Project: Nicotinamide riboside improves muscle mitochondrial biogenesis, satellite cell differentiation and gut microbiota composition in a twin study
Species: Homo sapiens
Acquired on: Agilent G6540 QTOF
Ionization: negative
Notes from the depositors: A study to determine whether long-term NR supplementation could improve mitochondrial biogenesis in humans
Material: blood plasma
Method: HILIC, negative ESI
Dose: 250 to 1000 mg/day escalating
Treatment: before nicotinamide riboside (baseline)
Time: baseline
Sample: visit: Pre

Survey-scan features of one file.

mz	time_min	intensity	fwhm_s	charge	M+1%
442.993	7.86	8.1e2	8	-	-
418.993	7.86	8.1e2	12	-	-
436.999	7.86	7.6e2	11	-	-
560.997	7.87	8.0e2	3	-	-
450.995	7.87	7.9e2	8	-	-
587.005	7.88	8.4e2	9	-	-
294.986	7.88	7.6e2	4	-	-
448.993	7.88	7.6e2	23	-	-
396.989	7.89	7.9e2	3	-	-
488.991	7.90	8.8e2	7	-	-
606.995	7.90	8.3e2	12	-	-
540.992	7.91	7.6e2	5	-	-
602.998	7.92	7.9e2	15	-	-
336.859	7.94	9.6e2	4	-	-
500.993	7.94	7.7e2	15	-	-
531.004	7.96	7.7e2	8	-	-
468.993	7.96	7.6e2	12	-	-
392.990	7.96	7.5e2	10	-	-
324.992	7.97	1.1e3	20	-	-
314.991	7.97	1.1e3	28	-	-
388.996	7.98	7.6e2	7	-	-
516.999	7.99	9.9e2	6	-	-
616.996	7.99	9.3e2	21	-	-
432.994	7.99	9.0e2	7	-	-
510.999	7.99	8.5e2	12	-	-
376.987	7.99	8.2e2	26	-	-
318.984	7.99	7.9e2	13	-	-
451.000	7.99	7.7e2	14	-	-
422.997	7.99	7.6e2	10	-	-
384.993	8.00	9.5e2	11	-	-
537.001	8.00	7.9e2	5	-	-
552.993	8.00	7.8e2	28	-	-
550.994	8.00	7.7e2	15	-	-
374.991	8.02	1.1e3	23	-	-
498.997	8.02	8.1e2	16	-	-
340.998	8.02	8.0e2	10	-	-
458.990	8.02	7.8e2	9	-	-
456.997	8.02	7.4e2	7	-	-
338.994	8.03	1.0e3	4	-	-
634.997	8.03	7.8e2	6	-	-
483.000	8.03	7.8e2	14	-	-
486.994	8.04	8.6e2	13	-	-
565.001	8.04	8.0e2	20	-	-
444.990	8.04	7.6e2	6	-	-
677.000	8.04	7.6e2	8	-	-
400.998	8.05	7.9e2	4	-	-
226.995	8.05	7.7e2	12	-	-
562.999	8.05	7.5e2	15	-	-
518.994	8.05	7.5e2	5	-	-
652.993	8.05	7.4e2	13	-	-
452.999	8.05	7.4e2	10	-	-
406.993	8.06	8.7e2	18	-	-
462.998	8.06	7.4e2	9	-	-
424.986	8.09	7.9e2	12	-	-
406.997	8.13	8.4e2	7	-	-
386.991	8.15	9.1e2	10	-	-
352.985	8.18	7.4e2	6	-	-
356.993	8.19	8.0e2	13	-	-
244.986	8.19	7.6e2	21	-	-
134.865	8.20	8.9e2	8	-	-
268.986	8.22	1.1e3	7	-	-
458.997	8.22	8.7e2	7	-	-
308.998	8.22	8.6e2	26	-	-
470.989	8.25	8.8e2	6	-	-
119.036	8.26	8.2e2	10	-	-
468.995	8.26	7.5e2	7	-	-
326.990	8.27	1.1e3	37	-	-
456.992	8.27	8.7e2	17	-	-
390.998	8.28	1.1e3	18	-	-
423.005	8.28	8.1e2	10	-	-
554.997	8.28	7.4e2	27	-	-
470.996	8.30	8.9e2	22	-	-
639.004	8.30	7.8e2	13	-	-
384.989	8.32	9.1e2	6	-	-
132.868	8.32	8.4e2	10	-	-
572.996	8.32	7.4e2	42	-	-
432.996	8.33	8.3e2	18	-	-
318.983	8.34	1.0e3	18	-	-
438.997	8.34	7.8e2	14	-	-
654.997	8.34	7.7e2	11	-	-
342.986	8.36	9.2e2	8	-	-
408.995	8.37	8.3e2	19	-	-
334.988	8.38	7.8e2	7	-	-
434.995	8.39	8.0e2	9	-	-
410.988	8.39	7.7e2	4	-	-
389.000	8.40	7.6e2	10	-	-
336.995	8.41	8.2e2	4	-	-
450.993	8.43	9.2e2	21	-	-
488.992	8.43	7.5e2	26	-	-
388.991	8.45	8.9e2	9	-	-
440.991	8.45	8.3e2	7	-	-
523.001	8.45	7.6e2	15	-	-
244.989	8.46	8.5e2	4	-	-
386.996	8.46	8.1e2	14	-	-
458.990	8.48	7.8e2	15	-	-
731.012	8.48	7.5e2	14	-	-
324.994	8.49	9.2e2	12	-	-
350.991	8.49	8.6e2	26	-	-
374.989	8.50	8.5e2	6	-	-
300.993	8.50	8.3e2	15	-	-
